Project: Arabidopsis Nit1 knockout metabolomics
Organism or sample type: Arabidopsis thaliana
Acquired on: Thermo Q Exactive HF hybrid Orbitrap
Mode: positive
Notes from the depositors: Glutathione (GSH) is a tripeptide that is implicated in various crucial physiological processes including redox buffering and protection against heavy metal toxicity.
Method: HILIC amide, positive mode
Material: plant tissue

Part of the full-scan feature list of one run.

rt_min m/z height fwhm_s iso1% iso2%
9.84 168.5653 1.0e6 4 - -
9.84 92.5412 8.0e5 5 - -
9.84 84.0115 7.2e5 9 - -
9.84 341.1021 6.9e5 9 18 -
9.85 83.0376 5.2e6 7 - -
9.85 270.9455 1.2e6 6 30 -
9.85 220.9813 7.9e5 6 - -
9.85 151.0004 5.9e5 10 - -
9.86 100.0245 1.4e6 6 - -
9.86 225.9929 5.9e5 6 - -
9.86 130.0234 1.1e6 10 - -
9.86 315.9549 9.9e5 6 - -
9.87 200.9733 3.8e6 6 - -
9.87 184.9603 1.1e6 7 - -
9.87 201.9741 1.0e6 6 - -
9.87 132.0143 8.5e5 10 - -
9.87 183.9637 7.0e5 8 - -
9.87 131.0203 5.8e5 7 - -
9.88 153.0394 2.7e6 7 - -
9.88 151.0260 1.2e6 3 - -
9.88 151.0470 6.8e5 4 26 -
9.89 231.2183 2.8e6 3 6 -
9.89 202.1916 1.6e6 4 16 -
9.89 141.0510 1.4e6 7 - -
9.89 293.7001 7.6e5 3 - -
9.89 164.0672 6.2e5 2 - -
9.89 170.0501 6.0e5 5 - -
9.91 88.0760 4.2e6 4 - -
9.92 110.0137 7.5e5 7 - -
9.93 217.2027 7.2e5 2 - -
9.94 72.0809 2.1e6 4 - -
9.95 168.0257 8.4e5 13 - -
9.95 203.2234 2.6e6 5 11 -
9.96 130.1422 5.2e6 4 - -
9.96 146.6520 1.4e6 2 - -
9.96 145.6804 1.4e6 3 - -
9.97 328.1208 1.2e6 3 - -
9.97 77.0389 7.7e5 2 - -
9.97 180.1596 5.9e5 18 - -
9.97 146.6529 1.2e6 3 - -
9.97 75.0918 1.2e6 4 - -
9.97 148.3429 9.1e5 4 - -
9.97 144.0354 8.6e5 3 - -
9.98 84.0809 3.4e6 4 6 -
9.99 144.6973 7.9e5 3 - -
9.99 147.6560 7.2e5 2 - -
9.99 79.0214 6.5e5 11 - -
10.00 146.1749 1.8e6 6 - -
10.00 145.6817 7.8e5 1 - -
10.00 116.0708 6.4e5 9 - -
10.00 84.0446 1.6e6 61 - -
10.01 326.1202 1.3e6 3 - -
10.05 202.1263 1.2e6 11 - -
10.06 74.0966 2.3e6 22 - -
10.06 118.0653 1.9e6 44 10 23
10.06 102.0551 9.2e5 12 - -
10.07 88.0758 4.9e6 2 - -
10.07 148.0592 7.7e5 11 - -
10.07 279.7209 7.6e5 4 33 -
10.08 112.1122 4.1e6 2 - -
10.08 77.0390 6.9e5 4 - -
10.09 118.0864 3.0e6 4 7 -
10.09 163.1331 2.4e6 38 11 -
10.09 61.0400 1.0e6 10 - -
10.09 214.0778 9.0e5 18 - -
10.10 88.0758 5.3e6 14 - -
10.12 214.1020 8.8e5 4 - -
10.12 101.0792 6.0e5 9 - -
10.12 198.9403 5.9e5 3 - -
10.12 216.0953 5.8e5 9 - -
10.12 239.9669 2.2e6 2 13 14
10.12 260.2086 7.4e5 2 - -
10.12 458.8564 6.2e5 2 - -
10.13 84.0810 2.2e6 5 - -
10.13 257.9776 1.4e6 5 - -
10.13 280.9935 1.1e6 2 - -
10.13 230.1179 1.0e6 2 - -
10.13 278.2078 9.9e5 2 - -
10.13 75.0918 9.6e5 3 - -
10.13 160.1810 7.7e5 2 - -
10.13 171.9919 6.5e5 7 - -
10.14 97.9915 4.0e6 4 - -
10.14 171.0056 3.3e6 9 - -
10.14 386.9061 2.6e6 7 - -
10.14 204.2266 1.8e6 5 - -
10.14 125.9807 1.7e6 4 - -
10.14 300.9640 1.2e6 9 - -
10.14 125.9788 7.8e5 5 - -
10.14 343.2569 7.7e5 2 - -
10.14 407.9062 7.3e5 4 - -
10.14 369.9249 6.9e5 3 - -
10.14 162.1602 6.8e5 4 - -
10.14 471.3947 6.8e5 3 - -
10.14 216.9140 1.2e6 7 - -
10.15 88.9527 4.5e6 10 - -
10.15 61.0076 1.3e6 3 - -
10.15 147.1714 1.1e6 4 - -
10.15 495.3472 9.8e5 4 - -
10.15 298.0425 9.4e5 6 - -
10.15 326.0572 6.2e5 2 - -
10.15 625.3050 6.2e5 2 - -
10.15 208.9761 5.8e5 5 - -
10.16 318.4209 4.7e6 6 - -
10.16 277.9481 1.8e6 8 - -
10.16 339.0691 1.6e6 11 - -
10.16 327.4262 1.5e6 4 - -
10.16 129.9814 9.9e5 10 - -
10.16 316.0531 9.8e5 10 - -
10.16 176.5540 7.5e5 3 - -
10.16 133.9763 6.9e5 6 - -
10.16 450.3754 5.6e5 2 - -
10.16 129.9792 5.6e6 10 - -
10.16 426.9292 4.9e6 4 - -
10.16 341.4369 4.6e6 4 - -
10.16 394.9079 4.5e6 7 6 18
10.16 450.8814 2.4e6 3 - -
10.16 406.4159 2.3e6 4 - -
10.16 459.8868 2.0e6 4 29 -
10.16 264.9498 1.4e6 5 - -
10.16 645.8181 1.1e6 4 - -
10.16 276.4574 9.9e5 2 - -
10.16 147.9897 9.3e5 11 - -
10.16 622.8022 9.1e5 5 - -
10.16 569.3319 8.1e5 4 - -
10.16 155.5049 7.6e5 3 - -
10.16 139.0181 7.1e5 3 - -
10.16 350.4421 6.4e5 3 - -
10.16 63.9858 6.4e5 9 - -
10.17 102.9704 4.7e6 11 - -
10.17 259.9375 4.4e6 8 - -
10.17 380.8972 4.0e6 7 - -
10.17 604.7923 3.5e6 4 14 -
10.17 439.3736 3.3e6 4 8 17
10.17 236.9214 2.2e6 7 - -
10.17 389.8955 2.0e6 5 - -
10.17 145.0005 1.9e6 9 - -
10.17 320.9235 1.9e6 6 23 -
10.17 504.3526 1.9e6 4 - -
10.17 162.0076 1.8e6 10 - -
10.17 478.8271 1.5e6 4 - -
10.17 734.7497 1.3e6 3 - -
10.17 338.9342 1.3e6 6 - -
10.17 168.0103 1.3e6 10 - -
10.17 366.8793 1.2e6 6 - -
10.17 126.9836 1.2e6 10 - -
10.17 63.9847 1.1e6 7 - -
10.17 330.4306 1.1e6 4 52 -
10.17 140.9179 1.0e6 8 - -
10.17 300.4101 8.1e5 3 - -
10.17 158.9281 7.6e5 5 - -
10.17 560.3268 7.3e5 3 - -
10.17 436.8712 7.1e5 3 - -
10.17 580.8402 7.1e5 3 - -
10.17 442.3522 6.9e5 2 - -
10.17 513.3577 6.7e5 5 - -
10.18 383.3999 4.7e6 5 5 23
10.18 218.9109 3.5e6 8 - -
10.18 374.3945 2.4e6 6 23 -
10.18 448.3789 2.3e6 5 - -
10.18 309.4155 1.8e6 5 - -
10.18 348.8691 1.5e6 6 - -
10.18 430.3680 1.3e6 3 - -
10.18 365.3891 1.3e6 4 27 -
10.18 108.5365 1.2e6 5 - -
10.18 383.9015 1.1e6 4 - -
10.18 427.8653 8.0e5 5 - -
10.18 392.4053 6.4e5 3 - -
10.18 101.5277 6.2e5 5 - -
10.18 81.5207 3.7e6 6 - -
10.18 91.0277 1.5e6 6 - -
10.18 100.0330 1.2e6 7 - -
10.18 111.5409 1.0e6 2 - -
10.18 341.9127 9.9e5 3 - -
10.18 102.5357 9.3e5 4 - -
10.18 122.5474 8.8e5 4 - -
10.18 395.4095 8.1e5 4 - -
10.18 405.0102 7.0e5 2 - -
10.18 605.0097 6.9e5 2 - -
10.18 79.0210 6.3e5 1 - -
10.18 341.9385 6.2e5 3 - -
10.19 307.9064 1.5e6 3 - -
10.19 92.5224 7.1e5 2 - -
10.19 397.8861 6.8e5 3 - -
10.19 92.9498 6.3e5 5 - -
10.19 275.9594 5.8e5 7 - -
10.19 177.9484 2.9e6 3 - -
10.19 325.9172 2.2e6 3 - -
10.19 195.9590 2.2e6 3 - -
10.19 348.9331 2.0e6 3 - -
10.19 236.9855 1.8e6 3 - -
10.19 391.8590 9.9e5 4 - -
10.19 260.0018 9.1e5 3 - -
10.19 276.9333 9.0e5 3 - -
10.19 267.9281 8.8e5 2 - -
10.19 409.8697 7.8e5 3 - -
10.19 332.9070 7.5e5 2 - -
10.19 79.5197 7.2e5 5 - -
10.19 350.8326 7.0e5 3 - -
10.19 368.8430 7.0e5 2 - -
10.19 387.8984 6.8e5 1 - -
